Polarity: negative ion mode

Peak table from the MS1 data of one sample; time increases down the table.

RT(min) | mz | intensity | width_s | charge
17.33 | 265.141 | 1.2e1 | 10 | -
17.33 | 145.892 | 7.1e0 | 18 | -
17.35 | 594.145 | 3.2e1 | 21 | -
17.35 | 715.163 | 2.2e1 | 11 | -
17.35 | 114.932 | 1.4e1 | 13 | -
17.35 | 438.967 | 8.1e0 | 7 | -
17.35 | 185.860 | 7.1e0 | 7 | -
17.36 | 441.245 | 1.6e1 | 10 | -
17.36 | 919.669 | 6.1e0 | 12 | -
17.38 | 915.597 | 9.1e0 | 6 | -
17.40 | 156.888 | 1.5e1 | 11 | -
17.40 | 116.186 | 1.2e1 | 20 | -
17.40 | 128.034 | 1.1e1 | 10 | -
17.40 | 180.985 | 1.0e1 | 7 | -
17.40 | 349.065 | 4.1e0 | 7 | -
17.41 | 485.271 | 4.1e1 | 31 | -
17.41 | 146.957 | 9.1e0 | 9 | -
17.41 | 502.120 | 9.1e0 | 15 | -
17.41 | 320.706 | 9.0e0 | 10 | -
17.41 | 188.882 | 5.1e0 | 9 | -
17.43 | 160.890 | 2.5e1 | 14 | -
17.43 | 789.190 | 2.3e1 | 6 | -
17.43 | 645.511 | 1.5e1 | 11 | -
17.43 | 180.834 | 1.5e1 | 14 | -
17.43 | 517.110 | 1.4e1 | 16 | -
17.45 | 667.498 | 2.3e1 | 10 | -
17.45 | 823.630 | 5.1e0 | 9 | -
17.46 | 759.587 | 3.0e1 | 9 | -
17.48 | 637.126 | 2.5e1 | 13 | -
17.48 | 156.893 | 1.8e1 | 6 | -
17.48 | 710.586 | 1.1e1 | 5 | -
17.48 | 420.989 | 1.0e1 | 8 | -
17.48 | 809.586 | 9.1e0 | 7 | -
17.48 | 220.973 | 5.1e0 | 8 | -
17.50 | 763.543 | 2.2e1 | 8 | -
17.50 | 159.887 | 2.0e1 | 26 | -
17.50 | 465.302 | 1.6e1 | 9 | -
17.50 | 113.987 | 1.1e1 | 11 | -
17.50 | 915.574 | 9.1e0 | 9 | -
17.52 | 178.836 | 3.4e1 | 45 | -
17.52 | 169.874 | 2.1e1 | 10 | -
17.52 | 176.840 | 2.1e1 | 18 | -
17.52 | 168.983 | 1.4e1 | 10 | -
17.52 | 197.000 | 1.1e1 | 9 | -
17.53 | 144.880 | 2.5e1 | 38 | -
17.53 | 1001.242 | 1.6e1 | 12 | -
17.53 | 737.568 | 1.2e1 | 9 | -
17.53 | 741.140 | 1.0e1 | 8 | -
17.55 | 180.837 | 2.2e1 | 13 | -
17.55 | 184.864 | 1.7e1 | 10 | -
17.55 | 136.891 | 1.5e1 | 11 | -
17.57 | 714.173 | 2.9e1 | 16 | -
17.57 | 715.154 | 2.5e1 | 7 | -
17.58 | 258.976 | 2.4e1 | 9 | -
17.58 | 692.531 | 2.2e1 | 4 | -
17.60 | 927.202 | 1.9e1 | 14 | -
17.60 | 947.198 | 1.3e1 | 8 | -
17.62 | 293.166 | 1.9e1 | 6 | -
17.62 | 265.140 | 1.5e1 | 7 | -
17.63 | 325.175 | 2.8e1 | 12 | -
17.63 | 1001.261 | 2.0e1 | 6 | -
17.65 | 144.881 | 2.1e1 | 8 | -
17.65 | 318.984 | 1.4e1 | 10 | -
17.65 | 174.947 | 1.0e1 | 9 | -
17.67 | 164.887 | 1.4e1 | 13 | -
17.69 | 594.144 | 3.6e1 | 11 | -
17.69 | 129.972 | 3.0e1 | 10 | -
17.69 | 673.851 | 1.4e1 | 6 | -
17.70 | 760.608 | 2.6e1 | 8 | 1
17.70 | 142.883 | 2.0e1 | 14 | -
17.70 | 692.510 | 1.8e1 | 7 | -
17.72 | 144.918 | 2.9e1 | 10 | -
17.72 | 157.006 | 2.7e1 | 9 | -
17.72 | 646.825 | 1.4e1 | 7 | -
17.72 | 333.933 | 1.3e1 | 6 | -
17.72 | 125.924 | 1.2e1 | 7 | -
17.74 | 468.885 | 3.9e1 | 5 | -
17.74 | 536.868 | 3.4e1 | 6 | -
17.75 | 180.968 | 2.9e1 | 6 | -
17.75 | 259.807 | 2.4e1 | 10 | -
17.75 | 261.809 | 2.0e1 | 9 | -
17.77 | 126.903 | 2.8e1 | 34 | -
17.77 | 789.188 | 2.8e1 | 11 | -
17.77 | 292.980 | 1.9e1 | 6 | -
17.89 | 535.689 | 3.6e1 | 7 | -
17.89 | 457.762 | 3.6e1 | 6 | -
17.91 | 218.862 | 2.3e1 | 6 | -
17.94 | 144.894 | 4.1e1 | 11 | -
17.94 | 220.824 | 2.5e1 | 14 | -
17.94 | 258.821 | 2.2e1 | 6 | -
17.96 | 422.743 | 3.9e1 | 8 | -
17.97 | 637.538 | 4.1e1 | 5 | -
17.97 | 187.885 | 4.1e1 | 17 | -
17.97 | 707.514 | 3.9e1 | 11 | -
17.97 | 697.478 | 3.7e1 | 7 | -
17.97 | 145.892 | 3.7e1 | 12 | -
17.97 | 217.817 | 3.4e1 | 9 | -
17.97 | 166.887 | 3.1e1 | 20 | -
17.97 | 604.540 | 2.8e1 | 7 | -
17.99 | 782.401 | 3.9e1 | 8 | -
